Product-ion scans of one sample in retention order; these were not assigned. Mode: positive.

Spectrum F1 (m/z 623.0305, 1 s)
mz_values = { 125.991,245.934,269.937,287.944,289.944,290.926,291.939,329.955,331.952,351.960,352.940,353.954,373.964,391.976,393.970,395.964,413.977,415.972,455.986,457.982,475.994,477.990,478.992,540.006,541.009,558.017,559.022,623.031 };
intensity_values = { 0.042,0.036,0.061,0.045,0.092,0.048,0.044,0.035,0.132,0.094,0.040,0.054,0.046,0.040,0.259,0.051,0.141,0.149,0.210,0.062,0.261,0.411,0.054,1.000,0.130,0.359,0.042,0.922 };

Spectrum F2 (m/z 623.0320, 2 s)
mz_values = { 125.992,245.937,269.938,287.947,289.942,290.926,291.938,292.926,329.953,331.950,333.947,351.957,353.957,373.963,393.971,413.974,415.971,416.960,455.989,457.985,475.993,477.990,478.991,540.006,541.008,558.018,623.032 };
intensity_values = { 0.044,0.033,0.037,0.034,0.071,0.047,0.040,0.035,0.034,0.130,0.044,0.091,0.050,0.042,0.249,0.142,0.136,0.034,0.210,0.078,0.242,0.411,0.053,1.000,0.108,0.354,0.932 };

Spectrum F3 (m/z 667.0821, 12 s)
mz_values = { 127.998,142.015,163.017,312.138,414.962,477.976,539.987,557.979,621.746,621.862,621.904,621.960,622.029,623.004,623.052 };
intensity_values = { 0.040,0.040,0.040,0.041,0.043,0.056,0.124,0.051,0.040,0.049,0.095,0.333,1.000,0.053,0.089 };

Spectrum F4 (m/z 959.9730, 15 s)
mz_values = { 104.107,122.925,165.966,165.988,185.956,214.953,221.010,236.989,242.925,251.050,258.900,260.024,269.921,269.988,274.868,275.995,280.091,281.089,291.963,296.067,297.065,298.072,301.932,303.937,328.010,348.081,462.817,555.883 };
intensity_values = { 0.222,0.071,0.073,0.035,0.042,0.038,0.106,0.175,0.108,0.038,0.110,0.039,0.038,0.036,0.038,0.048,0.467,0.055,0.046,1.000,0.114,0.063,0.053,0.037,0.042,0.039,0.040,0.038 };

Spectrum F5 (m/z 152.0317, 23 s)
mz_values = { 106.067,107.030,107.050,108.020,110.004,110.035,128.023,128.049,134.062,136.017,137.017 };
intensity_values = { 0.073,0.045,0.050,0.062,0.049,1.000,0.065,0.107,0.074,0.089,0.061 };

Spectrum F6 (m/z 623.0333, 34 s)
mz_values = { 245.937,269.936,287.946,289.944,290.927,291.940,309.952,329.954,331.953,333.945,349.960,351.956,353.958,373.963,391.973,393.971,413.977,415.975,455.989,457.985,475.993,477.989,478.985,540.007,541.014,558.018,559.018,623.033 };
intensity_values = { 0.038,0.038,0.055,0.063,0.047,0.052,0.037,0.036,0.129,0.058,0.040,0.103,0.058,0.044,0.043,0.257,0.158,0.132,0.219,0.063,0.256,0.361,0.058,1.000,0.127,0.330,0.062,0.891 };

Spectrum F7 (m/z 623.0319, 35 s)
mz_values = { 168.003,247.933,269.936,287.950,289.942,290.929,311.951,329.960,331.951,351.959,352.943,353.956,373.964,393.970,413.976,415.974,455.989,457.980,475.995,476.996,477.989,478.986,540.006,541.011,558.019,559.016,623.032 };
intensity_values = { 0.034,0.038,0.038,0.036,0.054,0.039,0.036,0.062,0.119,0.083,0.035,0.054,0.036,0.192,0.150,0.125,0.190,0.058,0.247,0.034,0.397,0.047,1.000,0.132,0.322,0.034,0.952 };

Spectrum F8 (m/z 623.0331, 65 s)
mz_values = { 125.990,269.936,274.929,289.944,290.927,291.937,311.949,329.960,331.952,332.943,351.960,352.948,353.951,373.963,393.969,395.965,413.980,415.969,455.988,457.981,475.993,477.989,478.974,540.006,541.008,558.018,559.024,623.032 };
intensity_values = { 0.033,0.044,0.041,0.079,0.034,0.044,0.033,0.041,0.131,0.034,0.091,0.044,0.054,0.042,0.263,0.055,0.168,0.143,0.216,0.065,0.241,0.403,0.033,1.000,0.120,0.372,0.036,0.886 };

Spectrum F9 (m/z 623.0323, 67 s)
mz_values = { 204.974,269.938,287.949,289.943,290.925,311.949,331.952,333.949,349.963,351.962,352.947,353.954,373.959,393.971,395.974,411.979,413.976,415.972,455.987,457.979,475.993,477.989,478.983,540.007,541.008,558.017,559.020,623.033 };
intensity_values = { 0.040,0.044,0.055,0.082,0.058,0.043,0.115,0.050,0.040,0.098,0.044,0.053,0.045,0.259,0.040,0.047,0.164,0.146,0.234,0.063,0.249,0.369,0.055,1.000,0.138,0.374,0.043,0.887 };

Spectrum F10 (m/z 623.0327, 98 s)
mz_values = { 125.990,267.939,287.946,289.944,291.938,329.958,331.950,333.949,351.960,352.942,353.954,373.962,391.969,393.968,395.964,413.976,415.972,416.957,455.987,457.980,475.993,477.989,478.985,540.005,541.007,558.016,559.021,623.031 };
intensity_values = { 0.049,0.044,0.043,0.083,0.039,0.050,0.117,0.044,0.110,0.040,0.049,0.047,0.041,0.237,0.048,0.177,0.150,0.041,0.208,0.071,0.208,0.364,0.054,1.000,0.121,0.320,0.040,0.897 };

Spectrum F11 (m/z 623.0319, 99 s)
mz_values = { 125.991,204.973,269.936,287.946,289.940,290.927,291.941,329.956,331.954,333.947,351.959,353.954,373.961,391.972,393.968,395.968,413.974,415.968,416.960,455.989,457.983,475.991,477.989,478.982,540.005,541.010,558.015,623.033 };
intensity_values = { 0.036,0.039,0.036,0.055,0.083,0.041,0.048,0.041,0.108,0.041,0.093,0.039,0.051,0.042,0.219,0.036,0.190,0.150,0.037,0.210,0.068,0.243,0.415,0.048,1.000,0.106,0.375,0.904 };

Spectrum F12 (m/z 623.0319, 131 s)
mz_values = { 125.990,269.936,274.931,287.948,289.941,290.929,291.934,309.955,329.961,331.955,333.951,351.962,353.956,371.971,373.967,393.970,413.975,415.975,455.986,457.984,475.994,477.989,478.992,540.006,541.009,558.017,559.021,623.033 };
intensity_values = { 0.042,0.041,0.039,0.054,0.078,0.045,0.047,0.040,0.042,0.111,0.053,0.099,0.051,0.038,0.040,0.229,0.145,0.147,0.221,0.060,0.230,0.390,0.044,1.000,0.124,0.305,0.041,0.927 };

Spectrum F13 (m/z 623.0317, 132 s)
mz_values = { 125.992,247.932,269.941,287.947,289.944,290.929,291.931,309.950,329.958,331.952,333.948,351.962,353.952,373.963,393.970,395.967,413.975,415.972,455.987,457.982,475.995,477.990,478.988,540.006,541.008,558.017,559.017,623.031 };
intensity_values = { 0.044,0.039,0.046,0.043,0.075,0.039,0.043,0.039,0.044,0.105,0.039,0.086,0.046,0.037,0.261,0.044,0.138,0.146,0.173,0.065,0.220,0.360,0.053,1.000,0.129,0.336,0.043,0.867 };

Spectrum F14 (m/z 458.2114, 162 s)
mz_values = { 104.107,113.059,118.081,125.001,135.075,146.067,149.098,163.014,165.059,169.126,178.036,183.981,184.072,185.083,213.088,227.068,231.092,252.169,258.096,265.018,275.125,290.134,333.209,380.204,381.131,413.105,414.169,440.204 };
intensity_values = { 0.212,0.051,0.044,0.125,0.061,0.059,0.044,0.063,0.048,0.045,0.046,0.051,1.000,0.051,0.051,0.082,0.084,0.047,0.060,0.044,0.066,0.051,0.044,0.049,0.058,0.046,0.047,0.078 };

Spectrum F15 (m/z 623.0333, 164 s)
mz_values = { 125.991,248.974,269.937,287.946,289.943,290.926,291.937,311.944,329.952,331.950,333.948,351.959,352.943,353.951,393.969,395.970,413.976,415.973,455.987,457.984,475.993,477.989,478.982,540.006,541.010,558.016,559.017,623.033 };
intensity_values = { 0.037,0.036,0.046,0.054,0.072,0.057,0.039,0.037,0.040,0.128,0.052,0.104,0.039,0.046,0.220,0.063,0.146,0.154,0.216,0.072,0.248,0.368,0.062,1.000,0.121,0.369,0.036,0.919 };

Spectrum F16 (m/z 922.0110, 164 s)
mz_values = { 175.113,265.037,301.069,305.001,332.135,359.056,380.116,443.115,510.172,517.181,573.194,622.027,644.046,645.024,677.985,789.983,808.562,920.240,922.013 };
intensity_values = { 0.010,0.010,0.052,0.009,0.009,0.009,0.010,0.009,0.009,0.010,0.009,0.010,0.010,0.009,0.018,0.022,0.009,0.012,1.000 };

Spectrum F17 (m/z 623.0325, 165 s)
mz_values = { 269.936,287.946,289.944,290.930,291.937,292.924,329.958,331.957,333.949,349.963,351.961,353.955,373.962,391.976,393.970,395.967,413.976,415.972,455.988,457.980,475.994,477.989,478.979,540.006,541.003,558.018,559.019,623.032 };
intensity_values = { 0.046,0.057,0.062,0.053,0.043,0.039,0.047,0.126,0.046,0.050,0.110,0.049,0.043,0.036,0.239,0.055,0.147,0.145,0.216,0.076,0.267,0.404,0.062,1.000,0.099,0.350,0.038,0.917 };

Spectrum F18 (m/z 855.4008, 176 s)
mz_values = { 104.108,120.064,138.055,165.066,184.073,185.079,245.134,267.126,391.079,392.127,410.196,428.203,429.154,429.207,450.184,451.174,464.168,520.850,677.628 };
intensity_values = { 0.485,0.037,0.039,0.040,0.340,0.044,0.040,0.045,0.070,0.076,0.103,1.000,0.047,0.248,0.185,0.039,0.049,0.042,0.043 };

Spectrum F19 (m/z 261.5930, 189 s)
mz_values = { 104.106,125.000,135.071,156.140,172.951,178.051,181.026,181.084,184.073,185.079,189.036,192.959,193.064,206.023,211.021,225.043,228.117,228.981,229.027,239.090,240.062,240.101,242.080,246.993,255.093,257.081,257.104,260.090 };
intensity_values = { 0.139,0.248,0.053,0.070,0.061,0.080,0.187,0.052,1.000,0.067,0.060,0.056,0.057,0.066,0.060,0.058,0.059,0.055,0.075,0.055,0.144,0.508,0.054,0.071,0.115,0.081,0.133,0.060 };

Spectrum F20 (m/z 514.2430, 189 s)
mz_values = { 104.106,124.997,137.047,147.088,163.009,175.110,176.013,184.072,185.077,187.075,203.050,233.063,243.057,260.054,297.998,304.216,309.362,317.025,322.167,329.193,330.135,336.072,339.067,413.206,413.239,490.903,494.237,514.237 };
intensity_values = { 0.301,0.113,0.057,0.051,0.041,0.042,0.045,1.000,0.099,0.042,0.040,0.039,0.043,0.041,0.044,0.042,0.046,0.041,0.046,0.039,0.049,0.040,0.054,0.042,0.055,0.043,0.072,0.074 };

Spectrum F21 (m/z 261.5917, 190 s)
mz_values = { 104.104,105.070,125.001,137.044,164.070,172.950,177.052,178.062,181.025,183.065,184.073,185.068,189.014,190.957,203.061,205.044,209.054,221.073,228.977,229.037,237.082,239.013,239.094,240.099,255.090,257.107,258.104,259.082 };
intensity_values = { 0.129,0.058,0.333,0.075,0.091,0.059,0.065,0.056,0.322,0.058,1.000,0.088,0.066,0.067,0.082,0.068,0.059,0.106,0.107,0.195,0.080,0.059,0.105,0.480,0.129,0.203,0.068,0.107 };

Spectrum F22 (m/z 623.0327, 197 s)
mz_values = { 125.992,204.975,245.936,269.939,287.947,289.941,290.929,291.938,329.958,331.953,333.945,351.961,353.957,373.966,393.970,395.966,413.978,415.972,455.986,457.984,475.996,477.990,478.991,540.007,541.007,558.016,559.023,623.033 };
intensity_values = { 0.038,0.038,0.039,0.043,0.047,0.085,0.051,0.053,0.051,0.116,0.046,0.121,0.047,0.056,0.269,0.055,0.164,0.132,0.238,0.072,0.211,0.415,0.056,1.000,0.127,0.353,0.048,0.978 };

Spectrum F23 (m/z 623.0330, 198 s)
mz_values = { 204.973,269.938,274.930,287.948,289.943,290.929,291.939,311.945,329.957,331.952,333.945,351.960,353.956,393.971,395.967,413.978,415.972,455.987,457.987,475.995,476.994,477.987,478.988,540.006,541.011,558.016,559.019,623.031 };
intensity_values = { 0.042,0.037,0.036,0.042,0.099,0.040,0.053,0.037,0.038,0.114,0.047,0.086,0.048,0.233,0.043,0.178,0.143,0.224,0.071,0.238,0.049,0.376,0.045,1.000,0.122,0.341,0.044,0.868 };

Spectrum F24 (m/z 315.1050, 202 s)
mz_values = { 144.067,159.044,159.091,166.163,167.062,168.055,175.091,184.085,184.130,185.074,190.112,197.082,207.085,216.092,220.102,222.090,235.082,240.079,241.084,253.091,258.084,259.089,263.068,264.088,281.089,282.080,283.083,315.108 };
intensity_values = { 0.083,0.075,0.766,0.074,0.072,0.071,0.140,1.000,0.082,0.190,0.092,0.093,0.093,0.074,0.069,0.069,0.108,0.133,0.087,0.077,0.329,0.071,0.187,0.133,0.452,0.115,0.128,0.189 };

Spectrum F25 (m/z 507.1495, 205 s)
mz_values = { 97.030,111.051,136.077,137.049,152.067,184.043,184.075,197.128,211.106,225.073,227.048,243.080,244.093,245.069,246.070,258.039,263.043,263.077,265.069,266.072,273.096,283.078,306.099,313.115,317.147,335.066,336.074,338.021 };
intensity_values = { 0.049,0.046,0.046,0.073,0.051,0.046,0.323,0.047,0.063,0.045,0.056,0.212,0.110,0.083,0.056,0.056,0.059,0.268,1.000,0.136,0.044,0.064,0.049,0.046,0.045,0.115,0.047,0.049 };

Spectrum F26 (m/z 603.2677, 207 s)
mz_values = { 184.073,227.058,245.069,246.074,263.079,264.083,281.085,286.098,415.162,416.166,417.161,433.173 };
intensity_values = { 0.032,0.076,0.228,0.022,1.000,0.104,0.048,0.032,0.649,0.119,0.024,0.030 };

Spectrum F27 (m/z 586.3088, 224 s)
mz_values = { 104.104,126.021,184.075,185.077,236.061,248.089,249.162,251.177,253.158,264.083,379.270,381.274,389.251,391.252,399.291,407.257,409.266,425.249,443.268,516.278,532.267,534.289,550.288,551.289,552.283,552.304,568.282,586.305 };
intensity_values = { 0.148,0.242,1.000,0.083,0.111,0.118,0.083,0.081,0.079,0.187,0.127,0.129,0.120,0.082,0.086,0.082,0.104,0.121,0.100,0.170,0.097,0.152,0.155,0.099,0.113,0.126,0.173,0.112 };

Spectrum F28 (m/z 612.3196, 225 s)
mz_values = { 104.100,125.000,148.004,173.983,184.073,185.076,204.027,251.177,337.242,407.294,408.289,425.309,522.260,528.277,540.273,541.275,556.279,558.288,560.261,574.292,576.284,577.279,592.285,594.307,595.316,610.238,610.280,610.324 };
intensity_values = { 0.042,0.030,0.337,0.040,1.000,0.089,0.030,0.039,0.028,0.057,0.036,0.033,0.062,0.028,0.229,0.099,0.034,0.061,0.032,0.047,0.081,0.042,0.053,0.055,0.033,0.038,0.030,0.053 };

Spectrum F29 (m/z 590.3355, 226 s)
mz_values = { 126.020,159.118,169.101,184.073,222.079,225.164,236.063,239.181,251.178,252.179,253.198,264.087,279.207,307.239,319.242,363.267,375.256,393.280,409.255,410.264,488.281,500.277,516.277,518.295,519.285,533.249,534.283,536.292 };
intensity_values = { 0.604,0.185,0.156,0.779,0.153,0.252,0.308,0.177,1.000,0.250,0.153,0.370,0.229,0.168,0.179,0.208,0.166,0.229,0.651,0.210,0.400,0.403,0.184,0.728,0.236,0.351,0.225,0.215 };

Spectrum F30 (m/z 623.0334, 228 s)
mz_values = { 184.072,204.974,269.936,287.947,289.941,291.934,311.945,329.958,331.956,351.959,353.956,354.941,373.969,393.969,395.964,413.976,415.975,416.962,455.986,457.984,475.994,477.989,478.989,540.006,541.011,558.018,559.021,623.032 };
intensity_values = { 0.067,0.044,0.038,0.039,0.079,0.037,0.038,0.050,0.104,0.099,0.046,0.035,0.046,0.193,0.038,0.160,0.119,0.040,0.160,0.072,0.253,0.377,0.052,1.000,0.108,0.291,0.035,0.900 };

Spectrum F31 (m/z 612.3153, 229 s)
mz_values = { 104.106,124.993,148.005,184.072,185.070,185.168,204.027,251.171,258.105,312.122,407.288,415.255,425.300,522.250,522.286,540.275,541.279,558.291,559.289,574.272,576.291,577.251,577.306,592.288,592.332,593.336,594.309,610.332 };
intensity_values = { 0.145,0.048,0.194,1.000,0.060,0.030,0.031,0.029,0.057,0.031,0.032,0.056,0.039,0.052,0.047,0.150,0.043,0.095,0.034,0.033,0.032,0.035,0.041,0.072,0.055,0.034,0.068,0.064 };

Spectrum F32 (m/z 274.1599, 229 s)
mz_values = { 98.984,104.107,122.060,125.000,136.076,150.092,163.013,178.121,179.095,179.130,180.136,184.072,185.073,186.067,192.140,206.152,220.169,242.182,248.201,262.216,263.214 };
intensity_values = { 0.073,0.298,0.069,0.211,0.085,0.028,0.029,0.027,0.026,0.116,0.046,1.000,0.060,0.022,0.039,0.034,0.209,0.030,0.025,0.203,0.034 };

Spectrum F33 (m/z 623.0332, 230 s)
mz_values = { 184.074,269.937,274.932,287.948,289.941,291.939,311.949,331.954,333.948,351.963,353.953,373.962,391.973,393.968,395.969,413.977,415.973,416.970,455.985,457.983,475.994,477.990,478.987,540.006,541.009,558.019,559.020,623.032 };
intensity_values = { 0.075,0.041,0.042,0.051,0.083,0.048,0.036,0.127,0.047,0.077,0.050,0.040,0.037,0.212,0.036,0.147,0.159,0.035,0.195,0.058,0.200,0.391,0.060,1.000,0.111,0.338,0.036,0.942 };

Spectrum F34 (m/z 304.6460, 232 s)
mz_values = { 104.104,105.112,120.079,124.996,126.019,146.101,181.021,184.074,185.076,190.965,206.118,215.093,216.979,225.082,228.980,229.064,240.031,240.073,240.103,245.065,247.084,248.085,251.088,258.038,269.080,269.112,287.120,288.200 };
intensity_values = { 0.107,0.043,0.052,0.051,0.064,0.046,0.091,1.000,0.064,0.060,0.051,0.153,0.268,0.067,0.047,0.071,0.044,0.079,0.199,0.044,0.200,0.055,0.050,0.052,0.046,0.100,0.115,0.077 };

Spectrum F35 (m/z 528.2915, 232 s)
mz_values = { 97.025,104.106,110.070,147.119,155.013,155.106,166.145,173.117,184.072,187.087,198.141,216.060,227.123,229.140,230.146,269.167,277.207,309.108,333.221,351.202,351.252,352.152,352.253,369.277,372.244,431.214,474.253,476.241 };
intensity_values = { 0.062,0.095,0.063,0.104,0.105,0.079,0.059,0.101,0.560,0.058,0.073,0.082,0.089,1.000,0.129,0.212,0.239,0.159,0.104,0.077,0.372,0.163,0.078,0.080,0.060,0.064,0.068,0.085 };

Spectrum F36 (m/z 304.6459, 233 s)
mz_values = { 104.106,124.999,146.045,175.112,181.025,184.071,186.073,198.970,215.106,216.973,228.973,229.055,229.078,231.067,231.142,240.091,246.068,247.030,247.086,257.129,258.047,269.113,271.109,271.134,286.149,288.190,296.068,302.086 };
intensity_values = { 0.119,0.151,0.068,0.070,0.067,1.000,0.071,0.072,0.073,0.064,0.071,0.068,0.074,0.079,0.076,0.219,0.064,0.070,0.159,0.082,0.101,0.069,0.076,0.066,0.090,0.099,0.073,0.067 };

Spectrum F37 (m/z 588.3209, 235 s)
mz_values = { 111.084,126.023,159.118,161.130,184.073,199.148,213.163,236.054,248.096,249.160,251.176,252.181,264.086,266.107,267.172,319.247,335.234,375.269,389.252,391.261,409.274,500.278,516.277,518.293,534.280,535.295,536.308,570.299 };
intensity_values = { 0.120,0.485,0.139,0.116,1.000,0.171,0.143,0.188,0.125,0.163,0.427,0.116,0.346,0.134,0.197,0.132,0.131,0.190,0.118,0.155,0.275,0.193,0.215,0.297,0.209,0.155,0.164,0.189 };

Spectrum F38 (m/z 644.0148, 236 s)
mz_values = { 104.103,105.106,126.020,159.126,161.135,184.073,199.111,229.130,241.984,253.192,258.103,264.089,284.187,318.178,356.177,364.128,453.202,520.313,554.222,557.241,587.274,606.237,607.234,626.250,626.333,641.274,642.283,642.330 };
intensity_values = { 0.136,0.053,0.072,0.061,0.057,1.000,0.055,0.054,0.058,0.075,0.055,0.070,0.066,0.061,0.160,0.062,0.056,0.172,0.080,0.061,0.054,0.061,0.061,0.077,0.068,0.118,0.159,0.082 };

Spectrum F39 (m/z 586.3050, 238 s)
mz_values = { 104.108,126.023,145.101,159.117,184.072,185.075,185.133,225.111,227.179,236.056,239.180,248.092,251.179,264.085,267.173,363.255,381.279,383.287,391.264,399.289,409.278,427.283,488.279,516.266,534.287,535.288,552.296,570.309 };
intensity_values = { 0.191,0.275,0.099,0.113,1.000,0.092,0.098,0.116,0.115,0.090,0.126,0.147,0.202,0.189,0.101,0.104,0.179,0.087,0.122,0.090,0.112,0.103,0.108,0.110,0.178,0.095,0.147,0.129 };

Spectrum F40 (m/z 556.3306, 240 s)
mz_values = { 107.087,126.022,135.118,147.114,148.003,155.087,159.119,161.130,171.114,183.116,184.073,185.072,197.137,211.147,225.160,239.171,253.191,281.221,377.283,411.257,500.166,500.248,501.239,502.279,518.256,520.276,553.232,554.272 };
intensity_values = { 0.133,0.233,0.089,0.113,0.120,0.109,0.200,0.119,0.207,0.090,1.000,0.101,0.093,0.145,0.094,0.089,0.121,0.120,0.124,0.094,0.098,0.183,0.103,0.146,0.167,0.095,0.094,0.184 };

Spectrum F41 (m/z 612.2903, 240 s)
mz_values = { 104.104,124.999,148.004,184.072,185.080,199.995,256.015,258.024,423.289,441.280,467.274,533.181,550.175,552.221,556.276,558.281,568.209,570.174,570.229,570.259,574.267,576.279,592.289,594.285,609.307,610.213,610.287,612.296 };
intensity_values = { 0.063,0.062,0.125,1.000,0.057,0.046,0.076,0.051,0.089,0.082,0.058,0.059,0.061,0.063,0.079,0.071,0.054,0.055,0.082,0.074,0.062,0.054,0.105,0.165,0.053,0.059,0.079,0.596 };

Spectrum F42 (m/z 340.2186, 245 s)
mz_values = { 95.084,109.106,111.082,114.067,124.091,125.001,126.025,133.100,135.082,135.116,149.127,150.133,152.073,159.119,173.090,177.131,184.076,195.138,207.096,209.149,210.147,227.168,264.167,280.207,290.186,308.196,338.231,340.220 };
intensity_values = { 0.051,0.047,0.045,0.061,0.065,0.059,0.044,0.051,0.052,0.057,0.108,0.059,0.044,0.109,0.046,0.046,0.153,0.051,0.045,0.065,0.049,0.073,0.072,0.044,0.200,0.466,0.044,1.000 };

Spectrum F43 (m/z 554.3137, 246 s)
mz_values = { 104.108,125.001,126.021,157.101,159.114,161.134,184.072,185.079,201.161,209.137,211.148,213.162,239.177,249.154,251.177,253.198,267.168,279.211,375.271,393.272,411.287,500.272,502.282,516.300,534.318,536.293,536.330,554.318 };
intensity_values = { 0.188,0.040,0.183,0.040,0.072,0.072,1.000,0.059,0.053,0.045,0.045,0.039,0.054,0.038,0.080,0.067,0.042,0.040,0.049,0.050,0.051,0.038,0.053,0.039,0.047,0.051,0.041,0.063 };

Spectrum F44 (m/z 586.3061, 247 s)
mz_values = { 126.023,169.101,184.073,236.056,248.095,249.159,251.179,253.191,255.205,264.089,267.167,269.188,271.205,285.182,319.239,337.255,375.262,381.273,391.262,393.277,409.269,411.289,500.282,516.272,518.293,534.291,536.306,552.299 };
intensity_values = { 0.391,0.093,1.000,0.115,0.092,0.088,0.343,0.233,0.161,0.230,0.101,0.186,0.368,0.081,0.115,0.086,0.114,0.089,0.187,0.188,0.100,0.081,0.181,0.140,0.408,0.283,0.310,0.177 };

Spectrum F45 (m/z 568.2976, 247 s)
mz_values = { 104.108,126.023,159.118,184.073,185.070,248.092,250.109,251.176,264.092,267.168,269.184,285.182,297.223,365.283,375.264,381.276,391.263,393.278,399.294,409.274,411.287,427.281,500.279,516.278,518.293,534.295,536.303,552.301 };
intensity_values = { 0.173,0.146,0.046,1.000,0.053,0.059,0.041,0.164,0.049,0.044,0.078,0.046,0.055,0.054,0.070,0.047,0.093,0.091,0.070,0.106,0.063,0.055,0.071,0.049,0.105,0.082,0.059,0.098 };

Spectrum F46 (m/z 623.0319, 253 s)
mz_values = { 184.073,269.937,287.947,289.944,291.938,331.955,333.948,351.957,353.957,373.964,393.968,395.966,413.976,415.973,455.986,457.983,475.993,477.989,478.989,540.006,541.006,558.017,559.022,623.032 };
intensity_values = { 0.036,0.042,0.044,0.049,0.039,0.109,0.042,0.081,0.049,0.042,0.191,0.041,0.131,0.127,0.176,0.062,0.214,0.368,0.047,0.927,0.121,0.326,0.036,1.000 };

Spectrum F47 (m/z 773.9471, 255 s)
mz_values = { 126.021,184.071,208.060,209.140,227.143,319.234,337.192,337.253,338.250,462.267,463.269,464.213,464.266,480.277,481.281,482.277,498.290,499.291,500.292,502.304,516.290,517.296,520.250,536.294 };
intensity_values = { 0.035,0.031,0.030,0.021,0.032,0.064,0.036,0.235,0.040,1.000,0.293,0.022,0.092,0.480,0.130,0.032,0.265,0.064,0.049,0.023,0.055,0.030,0.021,0.022 };

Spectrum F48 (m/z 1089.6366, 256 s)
mz_values = { 126.023,236.059,251.178,253.190,264.094,500.282,502.299,503.303,518.292,519.299,520.307,521.314,522.309,536.303,537.311,538.320,539.319,540.312,554.318,555.303,556.327,557.332,558.324,572.326,573.330,574.340,575.344,576.346 };
intensity_values = { 0.059,0.049,0.041,0.068,0.047,0.068,0.293,0.081,0.141,0.098,1.000,0.364,0.073,0.311,0.106,0.520,0.141,0.057,0.154,0.038,0.521,0.175,0.067,0.220,0.091,0.524,0.197,0.056 };

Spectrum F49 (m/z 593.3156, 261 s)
mz_values = { 126.022,148.003,236.057,253.196,254.201,264.092,281.224,321.257,377.283,395.291,502.297,503.300,504.303,520.307,521.310,522.313,524.280,538.321,539.322,542.292,543.291,556.325,558.250,560.301,574.337,576.268,577.274,578.310 };
intensity_values = { 0.131,0.130,0.086,0.223,0.058,0.069,0.056,0.080,0.120,0.062,0.410,0.189,0.054,1.000,0.369,0.124,0.085,0.233,0.093,0.382,0.048,0.110,0.052,0.264,0.072,0.109,0.047,0.252 };

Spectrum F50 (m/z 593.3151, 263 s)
mz_values = { 126.023,148.003,184.071,236.058,253.194,254.197,264.087,281.225,321.257,377.279,395.288,502.295,503.300,504.305,520.307,521.311,522.299,524.279,538.318,539.319,542.290,543.289,556.329,558.256,560.300,574.340,576.269,578.311 };
intensity_values = { 0.122,0.174,0.050,0.078,0.254,0.062,0.092,0.037,0.087,0.106,0.069,0.476,0.181,0.040,1.000,0.360,0.090,0.091,0.254,0.102,0.469,0.058,0.100,0.048,0.272,0.058,0.116,0.247 };

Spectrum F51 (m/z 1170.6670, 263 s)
mz_values = { 502.295,520.307,521.313,522.311,538.323,539.321,540.316,542.296,556.329,557.338,558.331,560.296,561.305,574.253,574.342,575.343,576.344,577.338,578.309,579.319,580.312,594.311,596.184,596.321,597.326,598.325,599.321,1170.679 };
intensity_values = { 0.071,0.280,0.141,0.048,0.150,0.071,0.034,0.034,0.167,0.099,0.041,0.059,0.030,0.027,0.260,0.176,0.089,0.036,0.252,0.077,0.024,0.021,0.036,1.000,0.356,0.113,0.025,0.021 };

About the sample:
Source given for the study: animalia
Acquired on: maXis
Preparation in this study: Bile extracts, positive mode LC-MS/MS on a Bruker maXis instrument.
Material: bile
Method: positive mode LC-MS/MS, maXis
Data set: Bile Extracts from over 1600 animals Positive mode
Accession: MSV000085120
